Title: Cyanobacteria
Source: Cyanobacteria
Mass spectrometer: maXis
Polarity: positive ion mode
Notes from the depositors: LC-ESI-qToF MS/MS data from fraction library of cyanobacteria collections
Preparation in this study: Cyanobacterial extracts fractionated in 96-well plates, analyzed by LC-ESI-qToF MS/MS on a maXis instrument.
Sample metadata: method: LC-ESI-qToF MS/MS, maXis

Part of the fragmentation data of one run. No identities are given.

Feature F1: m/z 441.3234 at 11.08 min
S (40-100%): [438.5023,439.5065]
M (10-40%): [438.2386,439.2374]
W (0-10%): [252.1593,260.9178,299.2039,317.2543,363.2522,439.3639]

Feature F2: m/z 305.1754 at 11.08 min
S (40-100%): [129.9867,172.0941,303.1051]
M (10-40%): [191.0020,247.2380,288.1989,303.0813]

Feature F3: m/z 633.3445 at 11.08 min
S (40-100%): [544.4260,631.4517]
M (10-40%): [158.9635,226.9521,362.9223,430.9091,559.2709,560.2651,569.3091,631.2737]

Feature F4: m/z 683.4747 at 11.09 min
S (40-100%): [535.2734]
M (10-40%): [137.0615,377.2335,389.2577,589.4363,595.2291,613.3436,635.0892,681.4641,681.5098]

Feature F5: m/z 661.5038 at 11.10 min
S (40-100%): [349.1974]
M (10-40%): [226.9493,350.2052,405.2243]
W (0-10%): [313.2747,406.2291,658.3618,658.4745,659.4503,659.5472]

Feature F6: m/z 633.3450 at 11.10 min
S (40-100%): [362.9256,430.9108,631.4527]
M (10-40%): [158.9659,226.9529,498.9010,504.4032,559.2695,569.3200,600.3864]

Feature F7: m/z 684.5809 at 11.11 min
S (40-100%): [535.2714,536.2722]
M (10-40%): [158.9612,227.9660,254.1319,313.2780,487.3257,621.4704,681.4142,682.4656]

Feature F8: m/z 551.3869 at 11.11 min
S (40-100%): [122.0966,133.0884,262.1860,384.1549,465.2479,481.2670,482.2717,548.4240,549.4095,549.4605]

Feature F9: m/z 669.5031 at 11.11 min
S (40-100%): [226.9529,283.2629,357.2061,362.9277,430.9139,666.4586,667.3980]
M (10-40%): [312.3009,666.5121,667.5416]

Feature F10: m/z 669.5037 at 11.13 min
S (40-100%): [158.9608,226.9524,667.4064]
M (10-40%): [136.1085,173.0801,289.1936,362.9799,515.4183,666.4481,667.5522]

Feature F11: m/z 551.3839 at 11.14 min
S (40-100%): [497.2779]
M (10-40%): [109.0662,255.2852,282.3253,441.2195,481.2646,498.2849,548.4651,549.3983,549.4468]

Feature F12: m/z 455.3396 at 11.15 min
S (40-100%): [235.9950,259.0860,384.8499,403.3917,409.3504,413.1075,421.3990,453.2381,453.3075,453.3676]

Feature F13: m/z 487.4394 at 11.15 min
S (40-100%): [485.2897,485.7883]
M (10-40%): [151.1451,226.9475,261.1273,265.9732,293.1495,409.3544,412.3878,484.3806]

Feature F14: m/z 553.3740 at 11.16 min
S (40-100%): [497.2790,551.3558]
M (10-40%): [498.2819,550.6277]
W (0-10%): [226.9514,261.1305,385.1575,441.2192,551.6325,553.3691]

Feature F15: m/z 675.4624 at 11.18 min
S (40-100%): [200.9503,362.9334,401.9290,541.3547,661.4823,673.4916]
M (10-40%): [263.1637,671.4858,673.0945,673.5895]

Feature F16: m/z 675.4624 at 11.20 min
S (40-100%): [257.1027,673.4967]
M (10-40%): [119.0839,265.9709,304.2681,470.9218,654.4514,661.4401,672.3832,673.4225]

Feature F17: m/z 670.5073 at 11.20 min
S (40-100%): [119.0829,226.9539,265.9610,653.4401,654.4493,667.4074,667.5357,668.3992,668.4911,668.5509]

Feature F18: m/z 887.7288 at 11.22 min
S (40-100%): [145.1212,226.9512,289.2348,441.3018,883.7289,884.7194]
M (10-40%): [145.1455,362.2960,578.4672,885.5586]

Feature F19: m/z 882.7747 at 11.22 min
S (40-100%): [145.1228,217.1782,289.2354,505.4071,865.6937,866.7032]
M (10-40%): [226.9529,361.2992,433.3528,577.4688]

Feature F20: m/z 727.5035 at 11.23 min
S (40-100%): [476.3301,535.2701,536.2791]
M (10-40%): [226.9470,335.8336,405.1253,592.8185,685.4371,724.7061,725.4079]

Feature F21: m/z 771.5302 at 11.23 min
S (40-100%): [158.9628,226.9502,362.9298,430.9100,634.8782,696.3519]
M (10-40%): [122.0955,494.5641,498.8931,769.5828]

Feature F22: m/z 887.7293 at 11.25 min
S (40-100%): [145.1211,226.9537,289.2377,290.2397,430.9090,434.3588,441.2997,469.3292,506.4106,884.7278]

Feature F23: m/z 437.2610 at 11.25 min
S (40-100%): [371.1595,371.1890,434.2870,435.2328,435.2867]
M (10-40%): [165.0107,197.9793,285.9709,321.8662,435.1261]

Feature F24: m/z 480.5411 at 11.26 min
S (40-100%): [93.0717,228.2333,256.2625,433.3359,441.2988,442.2976]
M (10-40%): [102.0924,157.1389,455.2668,460.2740]

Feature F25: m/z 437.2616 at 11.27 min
S (40-100%): [218.9297,297.3659,367.2846,434.2902,435.2175]
M (10-40%): [200.1243,226.9550,242.2884,320.8808,435.2923]

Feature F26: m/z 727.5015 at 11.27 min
S (40-100%): [226.9514,244.9970,305.1859,319.1898,535.2787,685.4430,686.4634,723.4921,725.4094,725.5165]

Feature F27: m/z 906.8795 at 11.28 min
S (40-100%): [226.9510]
M (10-40%): [158.9626,362.9219,494.5574,522.6043,575.2695,627.2742,634.8765,770.8502,903.5657]

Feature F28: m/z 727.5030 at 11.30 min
S (40-100%): [226.9516,241.1777,430.9352,524.8320,535.2642,661.5905,685.4315,724.4816,725.3995,725.5058]

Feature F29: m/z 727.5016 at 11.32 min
S (40-100%): [535.2687,536.2726,725.4047]
M (10-40%): [226.9513,507.2695,534.2586,537.2722,723.4790,724.4858]
W (0-10%): [158.9613]

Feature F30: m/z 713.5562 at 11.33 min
S (40-100%): [144.0975,169.1313,192.1510,226.9560,305.0711,333.2279,441.3162,710.2483,711.4223,711.5029]

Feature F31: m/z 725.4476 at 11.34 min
S (40-100%): [535.2703,536.2719]
M (10-40%): [534.2575,723.2505,723.3900,723.4841]
W (0-10%): [226.9529,537.2756,685.4331,686.4266]

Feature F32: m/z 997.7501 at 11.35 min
S (40-100%): [226.9495,522.5943]
M (10-40%): [311.9252,441.2953,442.2991,469.3390,523.5990,536.2824,685.4590,994.9492]

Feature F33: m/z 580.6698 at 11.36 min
S (40-100%): [164.1426,226.9540,227.9573,254.2830,268.3119,282.3156,475.4289,493.5597,578.4620,578.6290]

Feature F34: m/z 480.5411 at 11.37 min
S (40-100%): [256.2623,441.2948]
M (10-40%): [226.9547,228.2294,254.2876,257.2734,279.1997,442.3012,443.3024,478.3134]

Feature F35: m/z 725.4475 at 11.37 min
S (40-100%): [535.2679]
M (10-40%): [133.0908,226.9490,507.2693,534.2567,536.2726,597.2555,685.4450,686.4402,723.3885]

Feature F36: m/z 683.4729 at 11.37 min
S (40-100%): [94.0609,140.0414,158.9678,188.1253,207.0349,327.1598,497.3271,522.6066,681.4420,681.4852]

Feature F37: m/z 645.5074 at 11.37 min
S (40-100%): [643.4529]
M (10-40%): [150.1241,193.1175,362.9189,371.1577,390.2032,615.3609,642.4125,643.3619,643.5081]

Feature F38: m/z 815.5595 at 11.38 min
S (40-100%): [164.1297,191.0820,226.9522,371.1629,428.8179,515.8849,531.3444,545.8580,797.0343,813.5007]

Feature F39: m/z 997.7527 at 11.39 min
S (40-100%): [335.2199,522.5975,523.5987,685.4661]
M (10-40%): [226.9502,265.9643,521.4531,535.2703,538.2686,686.4689]

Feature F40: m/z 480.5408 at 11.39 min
S (40-100%): [256.2657,312.3256,376.1429,411.2325,441.2908,442.3044,477.2277]
M (10-40%): [254.2843,273.7598,478.2833]

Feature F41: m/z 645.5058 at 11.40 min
S (40-100%): [643.4511]
M (10-40%): [148.1216,305.1819,333.2811,499.4683,555.7730,579.4565,641.4294,642.4191,643.3610]

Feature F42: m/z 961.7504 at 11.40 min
S (40-100%): [226.9451,437.2831,480.5096,481.5088,494.5633,522.5999,559.2642,693.4556,694.4762,911.6448]

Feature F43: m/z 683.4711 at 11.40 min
S (40-100%): [147.0675,216.1468,226.9502,277.1551,359.0332,371.1613,400.9798,402.1388,429.0912,681.4778]

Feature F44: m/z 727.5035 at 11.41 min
S (40-100%): [685.4384,725.4026]
M (10-40%): [252.8709,279.2296,331.2723,381.1590,686.4216,723.4841,724.4971,725.4761]

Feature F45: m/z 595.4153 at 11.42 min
S (40-100%): [142.0475,184.8952,331.1641,352.1615,362.9258,477.8271,525.2831,526.2903,555.4454,593.4315]

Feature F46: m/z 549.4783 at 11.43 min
S (40-100%): [481.2592,547.4520]
M (10-40%): [145.1002,171.0622,254.2889,482.3312,493.5890,503.1582,503.2452,547.3519]

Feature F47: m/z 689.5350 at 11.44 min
S (40-100%): [186.1432,226.9517,420.8895,441.2852,621.4663,685.4350,686.4276,686.4782,687.3531,687.3964]

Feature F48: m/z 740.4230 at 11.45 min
S (40-100%): [559.2679,619.2883]
M (10-40%): [226.9493,560.2687,561.2733,587.2659,620.2922]
W (0-10%): [430.9114,459.2135,737.5005]

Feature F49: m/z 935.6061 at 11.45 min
S (40-100%): [503.2437,693.2928]
M (10-40%): [226.9504,476.2494,494.5592,504.2413,520.2476,522.5941,608.2687,694.2849]

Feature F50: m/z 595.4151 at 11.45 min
S (40-100%): [158.9636,226.9530,362.9267,493.5570,525.2832,526.3024]
M (10-40%): [184.8906,509.2766,593.3295,593.4180]

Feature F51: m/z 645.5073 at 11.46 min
S (40-100%): [577.4755,643.4529]
M (10-40%): [263.1581,519.3265,600.4695,642.5501,643.3293,643.3655]

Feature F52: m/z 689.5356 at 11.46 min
S (40-100%): [159.0804,265.9633,563.3405,621.3410,686.4415,686.5497,686.5909,687.3961,687.4933,687.5894]

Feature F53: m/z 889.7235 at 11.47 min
S (40-100%): [181.0453,253.0664,362.9265,377.2595,461.3518,491.3366,645.4832,885.6345,887.5488,887.6606]

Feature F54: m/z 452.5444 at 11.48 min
S (40-100%): [55.0060,125.1328,173.1008,217.0958,229.2690,237.1948,371.2420,385.1738,413.2563,450.3677]

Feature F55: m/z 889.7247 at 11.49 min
S (40-100%): [181.0457,195.0639,265.1447,323.1433,377.2666,462.3666,549.3742,689.4944,729.5579,745.5567]

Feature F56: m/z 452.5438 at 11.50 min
S (40-100%): [167.0315,167.1010,228.2759,240.2641,242.2795,279.1541,385.1984,413.2712,423.2740,449.3634]

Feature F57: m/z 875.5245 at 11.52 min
S (40-100%): [226.9503,535.2708,536.2720]
M (10-40%): [495.5721,534.2656,537.2703,671.3619,853.6669,871.6490,872.6609]

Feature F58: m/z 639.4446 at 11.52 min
S (40-100%): [227.2000]
M (10-40%): [637.5043]
W (0-10%): [226.9532,228.2032,235.1370,311.2931,383.2420,467.3734,569.3166,636.4771]

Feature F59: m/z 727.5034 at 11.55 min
S (40-100%): [164.7987,247.2168,524.8382,592.7956,685.4305,686.4326,724.5430,725.4084,725.4961,725.6517]

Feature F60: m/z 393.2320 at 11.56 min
S (40-100%): [120.9857,158.9677,293.1804,299.2322,351.1728,378.8385,390.2661,391.1888,391.2412,391.2991]

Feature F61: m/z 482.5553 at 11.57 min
S (40-100%): [441.2945,480.5109]
M (10-40%): [188.1038,226.2511,251.1938,254.2882,256.2621,261.2304,301.1527,393.2185]

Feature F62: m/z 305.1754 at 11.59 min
S (40-100%): [171.9430,244.0880,260.2083,265.0651,288.1283,303.1104,303.1793]

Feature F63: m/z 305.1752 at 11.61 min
S (40-100%): [303.1068,303.1414]
M (10-40%): [181.0878,275.0888,303.0586,303.1795]

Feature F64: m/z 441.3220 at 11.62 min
S (40-100%): [107.9614,132.9877,166.1348,172.0345,189.0739,197.9765,265.9604,271.1489,372.1672,418.2362]

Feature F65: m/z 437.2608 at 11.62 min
S (40-100%): [434.2875]
M (10-40%): [203.1025,252.8936,300.9732,320.8595,371.1605,374.2658,434.2473,435.2225,435.2855]

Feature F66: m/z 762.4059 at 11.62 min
S (40-100%): [226.9497,318.1759,359.1194,538.2238,539.2242,639.2764,640.2891,730.3366,759.4531,760.5491]

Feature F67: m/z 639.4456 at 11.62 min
S (40-100%): [227.1992,637.2931,637.4991]
M (10-40%): [218.0854,226.9498,228.2008,255.2472,569.3154,635.7329,637.3489]

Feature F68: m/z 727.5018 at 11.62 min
S (40-100%): [226.9490,349.1990,373.2622,399.3270,685.4404,698.4760,724.5302,725.4306,725.4714,725.5231]

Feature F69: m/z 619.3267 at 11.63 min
S (40-100%): [235.1862]
M (10-40%): [149.1302,158.9997,207.1488,236.1901,291.2664,293.2766,304.3459,615.7208,617.6278]

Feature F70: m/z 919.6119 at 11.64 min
S (40-100%): [227.0088,531.3679,535.3607,585.5868,591.3978,592.4034,677.4613,902.7936,915.8929,916.9167]

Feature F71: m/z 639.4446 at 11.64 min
S (40-100%): [227.2549,569.4504,637.4570]
M (10-40%): [209.1748,363.0161,570.4505,595.5905,636.5638,636.6122,637.6211]

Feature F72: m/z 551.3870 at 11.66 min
S (40-100%): [150.1985,227.0627,424.0535,464.7448,481.4912,483.5226,509.6103,549.6696,549.7610,549.8801]

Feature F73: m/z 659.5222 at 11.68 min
S (40-100%): [657.6809,657.8189]
M (10-40%): [172.2007,267.2584,323.3538,407.4715,655.8054,656.6899,656.8353,657.5844]

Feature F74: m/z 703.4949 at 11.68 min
S (40-100%): [227.0591,431.1192,701.7403]
M (10-40%): [159.0391,363.1035,432.1321,438.4137,567.1608,700.8624,701.8737]

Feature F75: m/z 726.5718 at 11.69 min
S (40-100%): [119.1426,419.4794,499.4929,547.6624,548.6605,663.7960,685.7575,723.6260,723.8408,724.8660]

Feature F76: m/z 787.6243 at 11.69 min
S (40-100%): [404.4364,531.5969]
M (10-40%): [227.0608,402.1331,405.4425,532.5966,671.5709,783.8978,785.8907,785.9502]

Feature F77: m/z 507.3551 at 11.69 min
S (40-100%): [264.2374,372.3498,437.4406,439.3496,466.4514,504.5710,504.6543,505.7859]
M (10-40%): [394.4701,395.4195]

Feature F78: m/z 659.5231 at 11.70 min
S (40-100%): [657.6828,657.8216]
M (10-40%): [227.0601,244.0719,441.5159,656.8152,657.9812]
W (0-10%): [153.1602,242.2282,657.4911]

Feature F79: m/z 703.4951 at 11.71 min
S (40-100%): [227.0608,431.1186]
M (10-40%): [159.0387,359.3845,363.1033,499.1429,699.8521,700.8487,701.7309,701.8662]

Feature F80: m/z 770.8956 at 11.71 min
S (40-100%): [227.0599,499.1404]
M (10-40%): [159.0389,431.1229,470.1661,567.1685,568.1646,635.1766,767.8784,769.0974]

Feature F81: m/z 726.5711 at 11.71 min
S (40-100%): [354.8011,499.4798,595.2198,656.8226,657.6729,685.7565,723.6314,723.8399,724.8474]
M (10-40%): [349.3743]

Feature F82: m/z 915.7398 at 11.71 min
S (40-100%): [591.5426,913.1897]
M (10-40%): [478.5159,494.8002,495.8037,531.4968,559.4974,683.7930,914.1134,914.1802]

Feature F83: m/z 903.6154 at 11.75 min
S (40-100%): [460.2253,520.2477,606.2836]
M (10-40%): [226.9510,492.2502,519.2366,521.2464,548.2747,635.2840,703.3480]

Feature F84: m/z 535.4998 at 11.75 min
S (40-100%): [533.5787]
M (10-40%): [129.9849,254.2845,265.9615,281.2906,492.5523,532.3675,533.3555,533.3851,533.4546]

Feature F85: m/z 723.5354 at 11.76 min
S (40-100%): [499.2446,611.3680]
M (10-40%): [226.9456,419.2774,430.9232,500.2481,612.3687,685.4340,686.4416,719.8121]

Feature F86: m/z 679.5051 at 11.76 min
S (40-100%): [455.2163]
M (10-40%): [235.1300,375.2503,376.2577,456.2287,567.3432,569.3458,613.3373,677.4548,677.5049]

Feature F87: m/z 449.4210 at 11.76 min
S (40-100%): [226.9590,243.9449,447.2918]
M (10-40%): [178.0081,231.1779,233.1184,311.9292,446.2931,447.3413,447.3730]

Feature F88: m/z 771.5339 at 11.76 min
S (40-100%): [226.9501,362.9257,430.9105]
M (10-40%): [150.1268,399.2837,498.9048,566.8929,768.4368,769.4349,769.6131]

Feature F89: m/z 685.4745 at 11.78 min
S (40-100%): [349.1959,683.4344]
M (10-40%): [405.2292,682.4390]
W (0-10%): [148.0686,205.0953,362.9280,477.3491,682.5506,683.6255]

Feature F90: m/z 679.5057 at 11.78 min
S (40-100%): [455.2156,456.2169]
M (10-40%): [375.2516,437.2111,457.2249,495.2712,567.3433,663.4545,676.5157,677.4819]

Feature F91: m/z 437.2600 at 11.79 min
S (40-100%): [98.0022,122.1013,165.0108,184.8862,282.3313,300.9698,434.2845,435.2278,435.2939,435.3592]

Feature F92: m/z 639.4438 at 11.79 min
S (40-100%): [417.2496,514.2403,569.3178,637.3997]
M (10-40%): [166.0836,173.0881,258.1678,402.2713,546.2521,637.3116]

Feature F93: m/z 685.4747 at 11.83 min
S (40-100%): [683.4324]
M (10-40%): [209.1873,349.2001,405.2261,681.4665,682.4338,683.5049,683.5182]
W (0-10%): [210.1924,243.9391]

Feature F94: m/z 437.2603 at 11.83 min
S (40-100%): [230.1651,239.1483,371.1565,434.2853,435.2095,435.2937]
M (10-40%): [312.0589,363.2834,369.2016,377.1820]

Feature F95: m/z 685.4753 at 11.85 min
S (40-100%): [683.4319]
M (10-40%): [664.4534,681.4752,682.4723]

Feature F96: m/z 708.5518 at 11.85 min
S (40-100%): [495.2655,551.3272,619.2921,663.4525]
M (10-40%): [439.2005,496.2694,559.2681,560.2726,620.2935,664.4557]

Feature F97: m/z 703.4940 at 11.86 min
S (40-100%): [495.2654,551.3276,559.2682,619.2917,663.4514]
M (10-40%): [439.2003,560.2721,587.2680,620.2917,701.4034]

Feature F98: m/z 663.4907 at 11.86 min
S (40-100%): [439.2029,495.2626,496.2687,607.3892,660.4890]
M (10-40%): [383.1405,440.2097,551.3339,659.4883,661.4963]

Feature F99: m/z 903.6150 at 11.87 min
S (40-100%): [460.2245,519.2381,520.2452,606.2838]
M (10-40%): [492.2508,521.2480,548.2753,593.2739,607.2858,635.2856]

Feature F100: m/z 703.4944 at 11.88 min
S (40-100%): [495.2648,559.2689,619.2900,663.4520]
M (10-40%): [439.2021,551.3258,560.2715,587.2651,620.2950,701.4104]

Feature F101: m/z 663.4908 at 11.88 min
S (40-100%): [495.2643,660.4843,661.4909]
M (10-40%): [383.1422,439.2021,496.2657,551.3275,607.3926,608.4114,659.4844]

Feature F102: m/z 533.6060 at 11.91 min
S (40-100%): [226.9479,254.2803,283.3181,465.3986,531.3570,531.4276,531.4650]
M (10-40%): [94.0609,158.9599,530.4393]

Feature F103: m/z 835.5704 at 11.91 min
S (40-100%): [173.0772]
M (10-40%): [174.0790,226.9520,362.9243,535.2534,566.8890,567.8903,634.8661,772.4896,832.5112]

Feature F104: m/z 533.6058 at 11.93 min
S (40-100%): [226.9499,253.1522,265.9597,465.3873,465.4616,497.3176,530.2966,530.4601,531.3450,531.4344]

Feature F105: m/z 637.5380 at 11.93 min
S (40-100%): [213.1066,226.9516,362.9311,430.9130,569.3090,634.4710]
M (10-40%): [158.9624,467.3689,497.2785,635.4471]

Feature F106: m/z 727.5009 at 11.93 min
S (40-100%): [685.4340,686.4346]
M (10-40%): [687.4409]
W (0-10%): [226.9482,688.4402,723.4774,724.4885,725.4588,725.5323]

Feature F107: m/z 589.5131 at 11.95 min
S (40-100%): [107.9633,159.0755,173.0828,208.0614,226.9458,352.8937,430.9142,525.2819,587.3273,587.5052]

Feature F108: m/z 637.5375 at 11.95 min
S (40-100%): [158.9611,226.9509,362.9257,635.4438]
M (10-40%): [411.1892,430.9127,498.8940,569.3337,634.3633,634.4449]

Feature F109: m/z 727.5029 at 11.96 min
S (40-100%): [685.4341,686.4405]
M (10-40%): [687.4409]
W (0-10%): [226.9525,228.2759,320.8662,420.2914,522.5903,688.4570,725.5420]

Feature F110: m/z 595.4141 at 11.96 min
S (40-100%): [184.8921,199.0951,226.9516,254.2877,373.2373,525.2834,562.8755,592.4790,593.4745,593.5191]

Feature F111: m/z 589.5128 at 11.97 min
S (40-100%): [173.1097,185.8922,226.9544,291.2346,305.2394,314.1754,525.2912,586.4537,587.4969,587.5718]

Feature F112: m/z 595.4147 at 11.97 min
S (40-100%): [158.9644,165.0574,226.9520,254.2849,362.9236,447.6788,466.3111,525.2867,526.2969,593.5324]

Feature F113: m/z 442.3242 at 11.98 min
S (40-100%): [107.9949,231.1212,231.1817,271.1599,319.2908,327.9721,400.2639,411.2229,420.4712,440.2655]

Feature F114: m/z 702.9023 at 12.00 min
S (40-100%): [158.9639,226.9531,430.9181]
M (10-40%): [362.9224,498.9044,559.2705,566.8955,619.2927,620.2932,701.3883]

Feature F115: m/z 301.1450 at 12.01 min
S (40-100%): [125.0618,232.9796,240.2341,257.1022,267.3201,275.1529,283.1993,299.1176,299.1785,299.2130]

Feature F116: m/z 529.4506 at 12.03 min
S (40-100%): [226.9517,526.2881]
M (10-40%): [174.0219,253.1191,254.2844,265.9645,328.1988,526.6093,527.2949,527.4440]

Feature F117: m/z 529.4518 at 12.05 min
S (40-100%): [158.9647,226.9514,254.2897,282.3138,526.2918]
M (10-40%): [281.2958,394.2692,407.2240,433.3142,526.4781]

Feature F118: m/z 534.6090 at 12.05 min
S (40-100%): [158.9628,197.9743,226.9488,254.2819,282.3196,492.5504,531.3870,532.3444,532.3863,532.5408]
